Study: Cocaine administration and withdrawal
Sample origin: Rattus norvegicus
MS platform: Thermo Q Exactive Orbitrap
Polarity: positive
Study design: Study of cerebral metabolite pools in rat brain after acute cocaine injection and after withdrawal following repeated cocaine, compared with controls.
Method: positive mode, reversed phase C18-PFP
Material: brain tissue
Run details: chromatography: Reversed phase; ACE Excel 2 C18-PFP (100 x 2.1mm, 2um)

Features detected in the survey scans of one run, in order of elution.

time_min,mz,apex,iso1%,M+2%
2.86,822.2,1.2e5,48,-
2.86,506.5,4.3e5,-,-
2.86,634.8,1.9e5,23,14
2.86,474.2,1.5e5,15,-
2.86,674.7,1.4e5,-,-
2.86,570.6,1.4e5,-,-
2.87,592.6,7.2e5,-,-
2.87,669.7,1.3e5,19,-
2.88,818.1,4.6e5,-,-
2.88,793.1,2.4e5,28,-
2.88,624.3,1.5e5,-,-
2.88,810.9,2.2e5,-,-
2.88,654.4,1.6e5,-,-
2.88,468.4,1.1e5,-,-
2.89,972.9,4.4e5,-,-
2.90,244.0,8.9e6,14,-
2.90,246.1,8.1e6,10,1
2.90,818.6,1.6e6,3,4
2.90,655.0,8.6e5,-,-
2.90,488.7,1.9e5,40,-
2.90,675.7,1.9e5,-,-
2.90,878.5,1.6e5,31,-
2.90,375.2,1.2e5,30,-
2.90,486.6,1.2e5,-,-
2.90,490.6,1.1e5,27,-
2.90,546.0,2.4e5,-,-
2.90,876.8,1.8e5,-,-
2.90,855.4,1.2e5,47,-
2.90,900.3,1.1e5,84,-
2.91,198.1,1.2e5,-,-
2.91,440.8,1.2e5,-,-
2.91,438.8,1.1e5,-,-
2.92,196.0,3.6e5,-,-
2.92,642.1,2.5e5,-,-
2.92,197.1,2.2e5,-,-
2.92,513.8,1.2e5,-,-
2.92,647.6,1.1e5,-,-
2.93,702.4,1.4e6,-,-
2.93,877.6,1.2e6,-,-
2.93,585.5,2.9e5,17,-
2.93,701.7,1.6e5,-,-
2.94,432.2,3.6e5,21,-
2.94,734.5,1.6e5,-,-
2.94,598.9,1.3e5,-,-
2.94,599.6,1.7e6,-,-
2.94,799.5,3.1e5,-,-
2.95,798.8,5.2e5,-,-
2.95,479.8,2.7e5,-,-
2.95,591.6,1.1e5,-,-
2.96,638.5,3.0e5,-,-
2.96,511.0,1.7e5,-,-
2.96,724.2,1.5e5,40,-
2.96,850.9,1.5e5,27,-
2.96,793.9,2.8e5,-,-
2.96,909.8,2.1e5,-,-
2.97,683.0,6.6e5,9,-
2.97,910.3,2.3e5,27,-
2.98,708.9,3.6e5,24,11
2.98,546.5,3.1e5,-,-
2.98,595.3,1.6e5,-,-
2.99,214.1,2.3e5,24,-
2.99,682.4,1.7e5,-,-
2.99,909.6,1.1e5,-,-
2.99,596.1,1.7e6,-,-
2.99,794.3,7.3e5,-,-
2.99,477.0,1.8e5,-,-
3.00,729.2,1.3e5,-,-
3.01,95.5,1.7e5,-,-
3.01,590.2,1.2e5,-,-
3.01,237.1,1.1e5,17,-
3.01,679.4,7.9e5,7,3
3.01,905.3,3.2e5,-,-
3.01,558.2,2.2e5,-,-
3.01,743.5,2.1e5,-,-
3.02,754.5,6.6e5,-,-
3.02,603.8,2.7e5,11,-
3.02,543.7,2.5e5,9,-
3.02,743.9,2.1e5,-,-
3.02,673.4,1.5e5,42,19
3.03,767.6,6.2e5,-,-
3.03,959.0,3.0e5,-,-
3.03,639.8,2.7e5,-,-
3.03,766.9,1.1e5,-,-
3.04,771.0,9.7e5,-,-
3.05,641.5,1.4e5,48,-
3.05,616.9,1.8e5,-,-
3.05,589.2,1.6e5,-,-
3.05,742.0,1.4e5,-,-
3.06,476.3,4.2e5,21,5
3.06,761.1,3.9e5,-,-
3.06,736.0,2.1e5,-,-
3.06,736.6,1.6e5,-,-
3.08,761.5,1.1e6,-,-
3.08,609.4,5.8e5,-,-
3.08,813.3,4.1e5,48,16
3.08,651.0,1.2e5,61,-
3.09,160.2,5.8e5,13,-
3.09,376.1,2.5e5,18,30
3.10,732.6,2.6e5,25,-
3.10,139.2,6.0e5,10,-
